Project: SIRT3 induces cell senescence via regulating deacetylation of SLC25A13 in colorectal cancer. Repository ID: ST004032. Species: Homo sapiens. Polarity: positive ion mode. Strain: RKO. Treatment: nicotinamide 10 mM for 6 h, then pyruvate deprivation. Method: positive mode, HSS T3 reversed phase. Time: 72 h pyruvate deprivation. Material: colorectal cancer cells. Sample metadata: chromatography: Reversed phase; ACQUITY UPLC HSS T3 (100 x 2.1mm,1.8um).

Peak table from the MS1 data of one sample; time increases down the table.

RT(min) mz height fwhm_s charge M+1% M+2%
9.14 234.205 1.3e6 5 - - -
9.14 172.132 4.2e5 9 - - -
9.14 795.137 3.3e5 9 - - -
9.16 440.146 4.8e5 5 - - -
9.16 917.235 3.2e5 13 - - -
9.18 851.717 4.8e5 9 - - -
9.18 318.190 3.6e5 8 - - -
9.19 385.174 5.6e5 5 - - -
9.21 120.081 1.8e6 12 - - -
9.21 208.096 1.6e6 4 - - -
9.21 227.153 9.0e5 4 - - -
9.21 289.147 5.5e5 6 - - -
9.21 659.898 4.0e5 5 - - -
9.21 111.522 3.7e5 26 - - -
9.23 321.129 1.4e6 9 1 18 -
9.23 299.148 1.4e6 8 - - -
9.23 238.106 9.3e5 5 - - -
9.23 352.131 8.1e5 5 - - -
9.23 135.080 7.0e5 11 - - -
9.23 331.107 6.7e5 6 - - -
9.23 110.522 6.3e5 27 - - -
9.23 251.184 4.6e5 7 - - -
9.23 246.078 4.6e5 4 - - -
9.23 287.145 4.6e5 9 - - -
9.23 220.096 3.7e5 4 - - -
9.24 454.162 5.0e5 4 - - -
9.24 265.163 3.6e5 9 - - -
9.26 659.821 4.5e5 27 - - -
9.26 303.145 4.4e5 9 - - -
9.28 315.661 1.3e6 6 2 31 -
9.28 214.106 4.8e5 5 - - -
9.28 318.299 4.5e5 7 - - -
9.29 410.136 2.3e6 6 1 21 -
9.29 218.138 8.5e5 5 - - -
9.29 168.101 6.1e5 5 - - -
9.29 344.663 4.9e5 8 - - -
9.31 448.209 5.8e5 8 - - -
9.31 304.156 4.4e5 4 - - -
9.31 315.142 3.3e5 4 - - -
9.32 335.104 1.4e6 7 1 20 -
9.34 345.219 2.7e6 5 1 19 -
9.34 173.113 1.1e6 4 - - -
9.34 427.151 6.0e5 4 - - -
9.34 137.059 3.6e5 125 - - -
9.37 402.204 1.2e6 5 - - -
9.37 424.185 7.8e5 6 - - -
9.37 110.522 5.7e5 10 - - -
9.37 857.663 4.0e5 5 - - -
9.37 290.141 3.5e5 4 - - -
9.39 160.042 1.2e6 9 - - -
9.39 114.109 1.1e6 6 - - -
9.39 375.097 9.0e5 8 - - -
9.39 143.103 7.6e5 5 - - -
9.39 210.184 4.7e5 6 - - -
9.41 179.063 2.3e6 5 - - -
9.41 153.054 4.1e5 9 - - -
9.41 705.052 3.7e5 24 3 111 -
9.41 347.125 3.5e5 4 - - -
9.42 769.055 4.9e5 6 - - -
9.42 659.744 4.3e5 6 - - -
9.42 227.211 3.9e5 7 - - -
9.42 704.969 3.3e5 19 3 74 -
9.42 650.895 3.1e5 7 - - -
9.44 317.315 8.0e5 6 - - -
9.44 424.152 5.8e5 5 - - -
9.44 265.068 3.9e5 4 - - -
9.45 157.133 6.5e5 5 - - -
9.45 769.422 3.2e5 7 - - -
9.47 450.167 1.1e6 5 - - -
9.47 171.101 5.7e5 8 - - -
9.47 288.158 5.2e5 7 - - -
9.47 125.096 4.1e5 14 - - -
9.49 693.689 2.1e6 4 3 129 -
9.49 189.111 5.1e5 5 - - -
9.49 111.521 3.5e5 8 - - -
9.50 110.522 5.7e5 5 - - -
9.52 403.091 4.9e5 8 - - -
9.52 313.160 3.3e5 4 - - -
9.54 109.101 1.3e6 8 - - -
9.59 232.169 1.2e6 5 - - -
9.59 544.230 8.4e5 5 1 31 -
9.59 139.111 6.4e5 9 - - -
9.59 198.148 5.8e5 5 - - -
9.59 157.122 4.7e5 8 - - -
9.59 190.071 3.6e5 4 - - -
9.60 216.158 4.5e5 4 - - -
9.60 156.020 3.7e5 4 - - -
9.62 149.023 4.0e6 6 1 9 -
9.62 181.049 1.1e6 6 - - -
9.62 212.127 4.3e5 6 - - -
9.62 705.135 3.9e5 15 - - -
9.62 164.042 3.7e5 11 - - -
9.63 217.106 9.0e5 6 - - -
9.63 239.088 6.2e5 4 - - -
9.63 111.080 4.4e5 14 - - -
9.65 199.089 3.2e5 5 - - -
9.67 163.132 1.2e6 5 - - -
9.67 185.114 6.4e5 5 - - -
9.67 687.686 5.3e5 5 3 134 -
9.67 857.365 3.4e5 11 - - -
9.67 331.208 3.3e5 7 - - -
9.67 769.329 3.2e5 18 - - -
9.67 173.085 3.1e5 4 - - -
9.68 309.226 6.5e5 8 - - -
9.70 110.522 6.2e5 10 - - -
9.70 286.163 5.8e5 4 - - -
9.72 290.267 1.5e6 4 - - -
9.72 659.667 3.6e5 15 - - -
9.72 857.566 3.5e5 17 - - -
9.75 456.123 4.5e6 6 1 23 7
9.75 146.059 1.3e6 5 - - -
9.75 857.264 3.6e5 17 - - -
9.75 323.205 3.6e5 9 - - -
9.76 345.187 3.5e5 9 - - -
9.76 260.221 3.1e5 4 - - -
9.78 388.224 1.3e6 8 1 22 -
9.78 194.616 8.0e5 8 - - -
9.78 110.522 6.5e5 5 - - -
9.80 244.226 2.8e6 4 - - -
9.80 182.117 1.4e6 5 - - -
9.80 228.122 1.4e6 5 - - -
9.80 471.304 5.0e5 4 - - -
9.80 714.889 4.3e5 10 - - -
9.81 176.070 9.4e5 5 - - -
9.81 130.065 4.6e5 5 - - -
9.81 857.365 4.2e5 18 - - -
9.84 110.522 7.1e5 4 - - -
9.84 403.091 5.5e5 10 - - -
9.84 659.899 3.6e5 12 - - -
9.84 352.244 3.3e5 6 - - -
9.88 316.283 4.4e5 7 - - -
9.88 167.106 4.4e5 7 - - -
9.88 211.168 3.7e5 5 - - -
9.89 558.245 3.1e6 5 1 32 -
9.89 361.141 6.4e5 6 - - -
9.89 202.052 4.7e5 4 - - -
9.89 118.050 4.0e5 123 - - -
9.89 526.219 3.1e5 4 - - -
9.91 183.077 1.6e6 6 - - -
9.91 98.984 1.5e6 64 - - -
9.91 604.323 1.1e6 13 1 29 -
9.91 129.127 5.0e5 9 - - -
9.92 110.522 6.8e5 5 - - -
9.92 476.240 3.1e5 13 - - -
9.94 355.062 4.1e6 21 1 22 -
9.94 262.106 1.7e6 5 - - -
9.94 216.101 8.2e5 5 - - -
9.94 284.088 3.6e5 4 - - -
9.96 260.257 1.0e6 5 - - -
9.96 302.304 3.3e5 7 - - -
9.97 273.134 6.5e5 6 - - -
9.97 293.104 5.4e5 4 - - -
9.97 714.806 4.2e5 26 - - -
9.99 225.014 4.3e5 5 - - -
9.99 132.076 3.1e5 88 - - -
10.00 212.164 9.6e5 5 - - -
10.00 230.174 8.7e5 5 - - -
10.00 252.156 5.4e5 5 - - -
10.00 139.017 4.4e5 128 - - -
10.00 145.122 3.9e5 11 - - -
10.02 262.073 2.5e6 7 1 12 -
10.02 359.234 1.2e6 8 1 22 -
10.02 284.055 9.7e5 8 - - -
10.02 180.121 8.6e5 8 - - -
10.02 705.052 4.1e5 15 - - -
10.02 769.238 3.3e5 20 - - -
10.04 372.730 8.3e5 6 2 47 -
10.04 193.130 4.8e5 5 - - -
10.04 348.309 3.8e5 4 - - -
10.04 89.071 3.4e5 8 - - -
10.05 257.221 9.9e5 6 - - -
10.05 279.203 3.2e5 4 - - -
10.07 857.465 3.2e5 20 - - -
10.08 269.200 2.4e6 4 1 19 -
10.08 425.135 4.0e5 5 - - -
10.08 302.268 3.5e5 5 - - -
10.10 340.156 2.4e6 5 1 21 -
10.10 195.160 1.2e6 6 - - -
10.10 304.283 5.4e5 4 - - -
10.12 318.299 1.1e6 6 1 13 -
10.12 89.507 9.7e5 108 - - -
10.12 372.182 9.1e5 5 - - -
10.12 395.125 4.5e5 8 - - -
10.12 181.158 4.3e5 6 - - -
10.13 238.177 1.0e6 5 - - -
10.13 110.522 8.5e5 6 - - -
10.13 198.184 8.0e5 6 - - -
10.13 779.605 5.4e5 8 - - -
10.13 163.147 3.3e5 5 - - -
10.15 154.990 5.0e6 116 - - -
10.15 200.164 3.3e5 5 - - -
10.15 857.265 3.2e5 9 - - -
10.17 367.267 3.9e5 7 - - -
10.18 384.294 4.2e5 6 - - -
10.18 389.249 3.7e5 5 - - -
10.20 714.556 5.5e5 7 - - -
10.20 769.329 3.9e5 7 - - -
10.21 178.035 2.0e6 6 - - -
10.21 256.262 1.4e6 7 - - -
10.21 296.255 1.1e6 5 - - -
